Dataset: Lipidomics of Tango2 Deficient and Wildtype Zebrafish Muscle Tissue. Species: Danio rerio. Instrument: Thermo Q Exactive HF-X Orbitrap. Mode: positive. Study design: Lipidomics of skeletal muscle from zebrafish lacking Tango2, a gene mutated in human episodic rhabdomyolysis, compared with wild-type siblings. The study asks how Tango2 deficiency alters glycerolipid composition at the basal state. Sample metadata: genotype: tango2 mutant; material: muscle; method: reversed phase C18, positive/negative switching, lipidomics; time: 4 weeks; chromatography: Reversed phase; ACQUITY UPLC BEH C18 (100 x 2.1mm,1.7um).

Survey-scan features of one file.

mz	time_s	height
823.603	663	1.5e6
697.415	663	1.2e6
751.561	663	1.2e6
1395.070	663	1.1e6
1388.577	663	1.1e6
664.643	663	1.0e6
1134.315	663	1.0e6
733.623	664	7.8e6
627.497	664	4.4e6
812.554	664	4.0e6
1261.028	664	3.2e6
622.542	664	2.8e6
327.289	664	2.2e6
605.515	664	2.1e6
771.640	664	1.4e6
682.598	664	1.0e6
820.586	667	7.5e6
666.640	667	6.8e6
800.549	667	2.7e6
829.681	667	2.0e6
657.656	667	1.1e6
842.561	667	9.2e5
822.639	669	7.8e6
679.568	669	4.2e6
705.529	669	3.1e6
1572.137	669	2.9e6
700.572	669	1.9e6
910.631	669	1.7e6
742.573	669	1.5e6
495.405	669	1.1e6
264.269	669	9.9e5
675.665	669	9.1e5
469.353	669	7.5e5
793.598	669	6.8e5
745.624	670	9.2e6
800.579	670	6.7e6
768.590	670	4.5e6
832.527	670	3.6e6
884.616	670	2.9e6
914.665	670	2.5e6
659.563	670	2.3e6
861.685	670	1.9e6
822.560	670	1.9e6
670.563	670	1.5e6
752.612	670	1.4e6
311.295	670	1.3e6
957.482	670	1.2e6
687.632	670	1.1e6
490.818	670	1.0e6
427.306	670	9.7e5
1024.826	670	9.2e5
722.505	670	8.0e5
332.331	670	7.2e5
771.574	671	7.8e6
660.558	671	3.0e6
605.624	671	2.2e6
1016.712	671	2.2e6
407.316	671	2.0e6
655.473	671	1.2e6
771.610	671	1.0e6
387.290	671	9.1e5
629.551	673	7.1e6
665.512	673	5.3e6
639.497	673	4.9e6
643.531	673	3.0e6
617.515	673	2.4e6
634.542	673	2.3e6
858.668	673	2.1e6
782.651	673	1.1e6
491.374	673	9.9e5
259.106	673	7.6e5
523.473	674	4.9e6
563.466	674	3.0e6
361.274	674	1.3e6
285.243	674	1.2e6
790.574	674	1.2e6
425.327	674	9.2e5
640.587	674	6.9e5
549.489	675	4.3e6
733.560	675	4.1e6
589.481	675	4.0e6
641.552	675	2.3e6
834.640	675	1.6e6
584.526	675	1.1e6
573.508	675	1.1e6
547.492	675	9.9e5
612.546	675	9.4e5
882.660	677	5.4e6
591.536	677	4.3e6
732.555	677	4.2e6
735.661	677	3.2e6
687.557	677	2.6e6
311.258	677	2.0e6
383.316	677	1.6e6
728.605	677	1.4e6
792.669	677	7.9e5
693.566	677	7.8e5
702.545	678	4.7e6
636.642	678	2.3e6
605.477	678	1.9e6
758.608	678	1.9e6
980.798	678	9.5e5
677.512	679	2.5e6
846.602	679	1.7e6
655.531	679	1.2e6
672.559	679	1.2e6
600.522	681	3.3e6
439.379	681	2.9e6
551.552	681	2.0e6
283.264	681	1.5e6
860.541	681	1.0e6
313.274	682	8.8e6
679.567	682	8.5e6
636.558	682	8.4e6
838.559	682	5.5e6
826.635	682	3.8e6
599.525	682	3.4e6
966.697	682	2.9e6
625.540	682	2.9e6
631.470	682	2.8e6
942.694	682	1.4e6
1005.860	682	1.2e6
796.585	684	9.3e6
655.567	684	6.8e6
339.290	684	6.7e6
865.652	684	5.4e6
218.858	684	3.9e6
657.486	684	3.2e6
761.626	684	3.0e6
725.512	684	2.8e6
783.640	684	2.8e6
617.550	684	2.2e6
734.606	684	1.9e6
759.674	684	1.8e6
1727.470	684	9.2e5
273.121	684	7.5e5
800.554	685	6.5e6
807.634	685	4.1e6
728.562	685	3.8e6
1602.241	685	3.5e6
524.371	685	3.3e6
1598.212	685	2.3e6
895.576	685	2.0e6
767.500	685	2.0e6
809.652	685	1.7e6
852.583	685	1.6e6
840.570	685	1.5e6
804.652	685	1.4e6
506.361	685	1.4e6
1874.505	685	1.4e6
724.608	685	1.2e6
664.643	685	1.2e6
228.233	685	1.1e6
1282.353	685	9.6e5
909.259	685	8.4e5
679.432	686	7.8e6
578.660	686	6.9e6
511.243	686	6.1e6
660.556	686	6.0e6
643.531	686	5.4e6
997.532	686	3.5e6
642.604	686	3.1e6
681.485	686	3.0e6
623.369	686	2.8e6
1388.074	686	2.6e6
641.597	686	2.6e6
798.636	686	2.2e6
504.345	686	2.1e6
879.597	686	2.1e6
929.548	686	1.8e6
780.638	686	1.8e6
981.559	686	1.8e6
804.595	686	1.5e6
1944.524	686	9.8e5
665.511	688	9.4e6
385.274	688	5.4e6
537.489	688	5.2e6
1014.696	688	4.3e6
902.667	688	3.5e6
699.599	688	2.5e6
936.776	688	2.2e6
625.514	688	1.9e6
649.538	688	1.7e6
1261.529	688	1.5e6
609.594	689	9.0e6
615.602	689	1.7e6
808.586	690	6.4e6
781.621	690	3.2e6
667.566	690	2.8e6
922.772	690	2.2e6
690.625	690	2.1e6
765.647	690	1.9e6
387.290	690	1.8e6
833.652	690	1.8e6
392.292	690	1.1e6
852.649	690	8.8e5
588.533	692	6.4e6
264.269	692	4.9e6
573.561	692	3.3e6
662.570	692	1.3e6
